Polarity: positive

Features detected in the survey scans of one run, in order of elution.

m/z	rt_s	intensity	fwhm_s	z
678.681	1049	2.8e1	5	-
129.988	1049	1.7e1	4	-
555.452	1049	1.3e1	4	-
430.911	1049	1.2e1	4	-
660.649	1049	2.6e1	3	-
574.530	1049	2.0e1	4	-
618.600	1050	3.5e1	18	-
607.597	1050	2.7e1	6	-
525.528	1050	1.6e1	5	-
559.491	1050	1.3e1	4	-
124.088	1050	1.2e1	11	-
149.937	1050	1.1e1	6	-
102.093	1050	1.0e1	4	-
157.085	1050	1.0e1	5	-
602.571	1050	2.4e1	11	-
537.515	1050	2.4e1	13	-
215.134	1050	2.0e1	3	-
534.496	1050	1.9e1	5	-
679.713	1050	1.8e1	6	-
567.556	1050	1.7e1	4	-
406.341	1050	1.1e1	6	-
662.659	1051	3.5e1	9	-
624.637	1051	2.8e1	7	-
616.595	1051	2.5e1	5	-
642.609	1051	1.9e1	6	-
619.464	1051	1.0e1	5	-
217.107	1051	3.2e1	7	-
654.715	1051	1.5e1	4	-
304.974	1051	1.3e1	4	-
481.455	1051	6.1e0	3	-
635.646	1052	1.7e1	4	-
663.448	1052	1.0e1	4	-
643.587	1052	9.1e0	4	-
604.582	1052	3.4e1	6	-
582.603	1052	2.9e1	6	-
399.314	1052	1.9e1	3	-
561.523	1052	1.8e1	8	-
197.980	1052	9.4e0	4	-
527.513	1052	7.1e0	4	-
538.529	1053	3.6e1	4	-
564.545	1053	3.5e1	10	-
540.548	1053	2.9e1	7	-
565.532	1053	1.9e1	3	-
508.490	1053	1.9e1	6	-
617.582	1053	1.2e1	5	-
514.535	1053	8.9e0	7	-
576.544	1053	3.4e1	9	-
590.571	1053	3.2e1	6	-
551.543	1053	2.5e1	4	-
660.634	1053	2.4e1	3	-
494.464	1054	1.7e1	3	-
524.514	1054	1.6e1	3	-
112.087	1054	1.5e1	6	-
643.587	1054	9.1e0	4	-
556.466	1054	8.4e0	5	-
675.665	1054	1.8e1	4	-
170.092	1054	8.7e0	5	-
483.474	1054	7.2e0	4	-
653.688	1055	9.1e0	9	-
782.193	1055	2.8e1	2	-
536.525	1055	2.4e1	4	-
584.622	1055	1.3e1	5	-
173.083	1055	1.1e1	8	-
129.992	1056	3.2e1	17	-
606.589	1056	2.9e1	3	-
586.530	1056	2.1e1	4	-
147.994	1056	1.3e1	5	-
527.413	1056	5.1e0	5	-
658.634	1056	2.7e1	7	-
666.687	1056	1.5e1	5	-
557.478	1056	1.4e1	5	-
136.021	1056	9.1e0	6	-
149.933	1056	7.1e0	8	-
630.594	1057	2.4e1	13	-
741.878	1057	2.3e1	5	-
642.618	1057	1.7e1	4	-
938.792	1057	1.3e1	4	-
521.476	1057	1.2e1	3	-
576.552	1058	3.6e1	6	-
145.987	1058	3.6e1	14	-
602.575	1058	2.4e1	4	-
232.021	1058	1.9e1	5	-
666.819	1058	1.9e1	5	-
615.544	1058	1.7e1	6	-
572.509	1058	1.6e1	4	-
259.157	1058	1.0e1	5	-
1178.764	1058	6.3e0	5	-
664.675	1058	2.2e1	6	-
571.514	1058	1.6e1	4	-
677.684	1058	1.1e1	3	-
593.586	1059	2.6e1	5	-
619.583	1059	2.3e1	5	-
102.090	1059	2.0e1	5	-
614.566	1059	1.8e1	5	-
645.605	1059	1.3e1	3	-
1013.832	1059	1.0e1	4	-
828.725	1059	9.1e0	5	-
634.882	1059	3.7e1	3	-
974.813	1059	1.5e1	8	-
197.976	1059	1.0e1	3	-
562.529	1060	2.8e1	12	-
157.088	1060	1.2e1	13	-
130.087	1060	7.1e0	4	-
770.853	1060	3.1e1	6	-
621.619	1060	1.8e1	6	-
668.614	1060	1.3e1	4	-
674.667	1061	2.7e1	4	-
602.562	1061	2.6e1	6	-
401.950	1061	2.3e1	8	-
673.903	1061	1.6e1	4	-
773.812	1061	1.2e1	6	-
575.536	1061	2.6e1	5	-
616.572	1061	2.6e1	4	-
574.525	1061	2.5e1	7	-
734.796	1061	2.0e1	8	-
304.969	1061	1.7e1	4	-
520.493	1061	1.5e1	4	-
462.860	1061	1.1e1	6	-
524.518	1062	2.9e1	7	-
660.634	1062	2.8e1	10	-
536.521	1062	2.8e1	5	-
250.184	1062	1.0e1	4	-
567.562	1062	2.3e1	5	-
766.738	1062	1.2e1	4	-
136.021	1062	7.7e0	7	-
550.538	1063	2.9e1	4	-
648.647	1063	3.6e1	5	-
589.538	1063	2.2e1	13	-
507.475	1063	1.1e1	4	-
495.477	1063	1.0e1	5	-
618.592	1064	2.9e1	5	-
708.714	1064	1.9e1	5	-
572.523	1064	1.8e1	6	-
549.523	1064	1.7e1	3	-
304.981	1064	1.2e1	5	-
583.486	1064	1.2e1	3	-
694.700	1064	9.1e0	4	-
595.593	1064	2.9e1	3	-
546.504	1064	2.5e1	14	-
628.567	1064	2.0e1	3	-
617.578	1064	1.3e1	3	-
622.632	1065	3.5e1	3	-
590.574	1065	3.5e1	9	-
596.612	1065	3.4e1	8	-
672.636	1065	2.4e1	10	-
688.655	1065	2.3e1	3	-
591.558	1065	2.1e1	4	-
217.107	1065	2.1e1	9	-
603.571	1065	2.0e1	5	-
663.688	1065	1.8e1	5	-
629.573	1065	1.7e1	3	-
413.272	1066	3.0e1	14	-
406.331	1066	1.9e1	5	-
631.607	1066	1.7e1	4	-
552.549	1066	3.7e1	14	-
644.617	1066	2.2e1	7	-
229.146	1066	1.5e1	4	-
498.498	1066	1.1e1	3	-
171.151	1066	1.0e1	3	-
576.539	1067	2.9e1	7	-
556.577	1067	2.0e1	4	-
573.504	1067	1.8e1	5	-
522.500	1067	2.2e1	2	-
108.965	1070	2.5e1	5	-
124.963	1070	2.4e1	5	-
127.968	1070	1.6e1	14	-
391.793	1070	3.5e1	3	-
158.006	1070	2.9e1	3	-
475.730	1071	2.6e1	5	-
399.826	1071	2.6e1	2	-
130.008	1071	1.7e1	7	-
155.975	1072	3.0e1	3	-
458.737	1073	2.2e1	5	-
510.689	1073	1.4e1	5	-
133.929	1073	3.3e1	4	-
271.893	1074	2.7e1	8	-
129.954	1074	1.6e1	3	-
434.725	1074	2.2e1	6	-
163.990	1074	1.9e1	8	-
262.863	1075	3.4e1	4	-
425.797	1075	1.9e1	3	-
479.727	1075	1.4e1	4	-
117.938	1076	2.7e1	9	-
111.523	1076	1.5e1	6	-
102.507	1076	1.0e1	5	-
137.963	1076	9.4e0	4	-
109.521	1076	6.1e0	3	-
144.984	1076	2.9e1	13	-
138.992	1076	2.8e1	9	-
137.990	1076	2.4e1	9	-
127.457	1076	2.0e1	14	-
176.973	1076	1.8e1	7	-
117.964	1076	9.4e0	2	-
126.964	1077	2.5e1	3	-
109.023	1077	1.8e1	12	-
595.660	1077	1.3e1	4	-
113.013	1077	1.2e1	5	-
184.983	1077	3.1e1	4	-
244.880	1077	1.8e1	4	-
103.959	1078	9.1e0	9	-
276.902	1078	2.6e1	5	-
449.807	1078	1.5e1	5	-
208.421	1078	1.0e1	5	-
160.967	1079	1.6e1	4	-
125.469	1079	9.1e0	6	-
481.720	1080	1.3e1	6	-
494.819	1080	3.5e1	3	-
110.520	1080	3.1e1	17	-
361.798	1080	2.1e1	5	-
153.000	1080	2.0e1	6	-
510.826	1080	1.5e1	4	-
452.791	1080	5.1e0	5	-
136.465	1081	1.2e1	10	-
109.963	1081	4.1e0	5	-
201.008	1082	3.0e1	8	-
146.975	1082	1.7e1	5	-
187.959	1082	1.2e1	5	-
185.925	1082	1.1e1	3	-
595.629	1082	8.1e0	5	-
256.893	1083	2.9e1	4	-
130.006	1083	7.1e0	5	-
244.385	1083	7.1e0	6	-
148.966	1083	6.1e0	6	-
131.972	1084	2.3e1	7	-
353.812	1084	6.1e0	5	-
112.018	1084	2.7e1	5	-
714.577	1084	1.0e1	7	-
509.713	1085	3.4e1	2	-
238.377	1085	1.6e1	4	-
300.907	1085	1.6e1	5	-
153.957	1085	1.0e1	4	-
405.785	1085	5.9e0	6	-
110.522	1086	2.0e1	3	-
463.725	1086	3.0e0	5	-
101.968	1087	5.1e0	7	-
264.878	1087	1.7e1	5	-
274.897	1087	5.1e0	6	-
151.951	1088	8.3e0	4	-
155.989	1088	1.6e1	9	-
412.755	1088	8.1e0	3	-
306.894	1088	7.1e0	5	-
597.647	1089	1.2e1	4	-
160.966	1089	9.0e0	4	-
109.020	1089	7.1e0	5	-
519.701	1089	3.0e0	4	-
140.958	1089	2.1e1	5	-
260.882	1089	1.7e1	3	-
156.970	1090	2.6e1	4	-
187.966	1090	6.7e0	5	-
152.988	1090	5.1e0	4	-
169.980	1091	1.7e1	5	-
157.973	1091	7.3e0	6	-
103.955	1091	4.1e0	3	-
112.017	1091	1.6e1	4	-
234.939	1091	7.1e0	4	-
453.785	1092	2.5e1	5	-
303.882	1092	2.0e1	3	-
413.787	1092	9.1e0	4	-
598.643	1092	5.1e0	4	-
126.965	1093	1.5e1	5	-
144.982	1093	7.5e0	5	-
113.012	1093	3.0e0	3	-
435.717	1093	6.1e0	3	-
151.950	1094	7.1e0	3	-
338.864	1094	8.4e0	4	-
185.985	1095	1.1e1	9	-
147.968	1095	8.7e0	5	-
238.375	1095	5.1e0	3	-
146.982	1095	4.1e0	6	-
100.016	1095	3.0e0	3	-
318.800	1096	1.4e1	7	-
100.931	1096	4.6e0	6	-
109.019	1096	4.1e0	4	-
193.931	1096	1.1e1	7	-
107.959	1096	7.1e0	3	-
293.848	1096	6.1e0	5	-
235.872	1097	1.4e1	6	-
408.796	1097	3.3e1	5	-
140.985	1097	1.2e1	4	-
165.451	1097	5.1e0	7	-
285.893	1098	1.1e1	5	-
300.897	1098	3.0e0	4	-
457.831	1098	2.0e0	5	-
131.976	1098	1.4e1	7	-
101.019	1098	2.0e0	6	-
208.935	1099	6.1e0	4	-
101.968	1099	5.8e0	10	-
124.954	1099	5.4e0	3	-
525.722	1099	3.0e0	5	-
111.018	1099	2.0e1	6	-
140.957	1099	1.5e1	13	-
100.506	1099	1.1e1	6	-
509.730	1099	1.0e1	3	-
127.462	1099	4.1e0	3	-
313.911	1099	3.0e0	6	-
304.901	1100	1.6e1	4	-
263.870	1101	3.0e1	4	-
102.096	1101	6.1e0	4	-
404.792	1101	4.1e0	6	-
181.002	1101	7.1e0	4	-
155.975	1101	6.1e0	3	-
410.784	1101	6.1e0	4	-
131.931	1102	8.9e0	4	-
525.722	1102	3.0e0	5	-
314.890	1102	2.0e0	3	-
117.965	1103	7.6e0	5	-
102.014	1104	7.1e0	3	-
156.971	1104	1.4e1	10	-
131.935	1104	1.0e1	3	-
299.886	1104	5.1e0	6	-
127.454	1104	3.0e0	3	-
100.969	1104	2.0e0	4	-
140.999	1105	1.2e1	4	-
116.986	1105	3.0e0	3	-
112.960	1106	1.5e1	9	-
451.817	1106	6.1e0	5	-
418.808	1106	3.0e0	4	-
100.509	1107	7.1e0	3	-
291.878	1108	5.1e0	3	-
124.952	1108	4.1e0	7	-
235.868	1108	1.3e1	3	-
262.872	1108	7.1e0	3	-
105.965	1108	5.1e0	9	-
147.944	1108	4.1e0	4	-
564.668	1108	3.0e0	5	-
138.976	1109	5.1e0	5	-
110.021	1109	4.1e0	8	-
135.947	1110	2.3e1	10	-
107.950	1110	9.0e0	8	-
153.954	1110	4.1e0	7	-
246.869	1110	3.3e1	7	-
114.969	1110	2.1e1	5	-
234.950	1111	7.1e0	6	-
131.976	1111	6.1e0	3	-
117.937	1112	2.6e1	12	-
111.979	1112	2.0e1	5	-
158.007	1112	1.1e1	7	-
126.975	1112	7.9e0	5	-
141.900	1112	5.1e0	4	-
102.013	1112	3.0e0	6	-
111.974	1113	1.3e1	5	-
299.909	1113	3.0e0	4	-
263.868	1113	2.0e1	8	-
102.093	1113	7.1e0	8	-
139.965	1114	3.3e1	5	-
101.050	1115	3.0e0	3	-
154.963	1115	6.9e0	5	-
414.758	1115	5.4e0	6	-
139.025	1115	5.1e0	4	-
247.861	1115	3.0e0	6	-
142.880	1116	3.0e0	7	-
163.940	1116	9.1e0	9	-
415.744	1116	5.1e0	5	-
125.967	1116	5.1e0	3	-
155.961	1116	3.0e0	5	-
147.946	1116	3.0e0	3	-
149.955	1117	1.0e1	3	-
236.943	1118	8.1e0	6	-
100.508	1118	5.1e0	5	-
101.962	1119	5.1e0	3	-
107.958	1119	1.5e1	6	-
241.888	1119	1.2e1	5	-
102.089	1120	7.1e0	6	-
107.952	1121	1.7e1	6	-
117.940	1122	2.6e1	14	-
135.947	1122	2.2e1	6	-
303.894	1122	9.1e0	7	-
310.837	1123	3.0e0	3	-
472.812	1123	2.0e0	7	-
143.103	1123	2.0e0	6	-
186.961	1124	3.7e1	15	-
512.838	1124	8.1e0	10	-
115.971	1124	9.2e0	3	-
414.754	1124	5.1e0	5	-
155.008	1125	9.3e0	3	-
140.997	1125	6.1e0	4	-
146.942	1125	2.3e1	11	-
391.280	1125	2.0e0	3	-
117.937	1126	2.7e1	11	-
258.890	1126	2.8e1	6	-
116.952	1126	5.1e0	6	-
223.060	1126	4.1e0	3	-
183.968	1127	5.1e0	4	-
102.956	1127	3.0e0	4	-
129.945	1127	4.1e0	6	-
101.965	1128	5.1e0	5	-
218.869	1128	4.1e0	4	-
146.938	1128	1.7e1	9	-
158.004	1128	8.1e0	7	-
470.816	1128	7.1e0	2	-
100.933	1129	1.2e1	6	-
112.956	1129	8.1e0	9	-
159.967	1130	1.7e1	3	-
262.860	1130	8.4e0	6	-
147.958	1130	6.1e0	4	-
102.090	1130	5.1e0	6	-
106.999	1131	5.6e0	5	-
107.956	1132	1.5e1	2	-
136.950	1133	4.1e0	6	-
148.980	1133	3.0e0	6	-
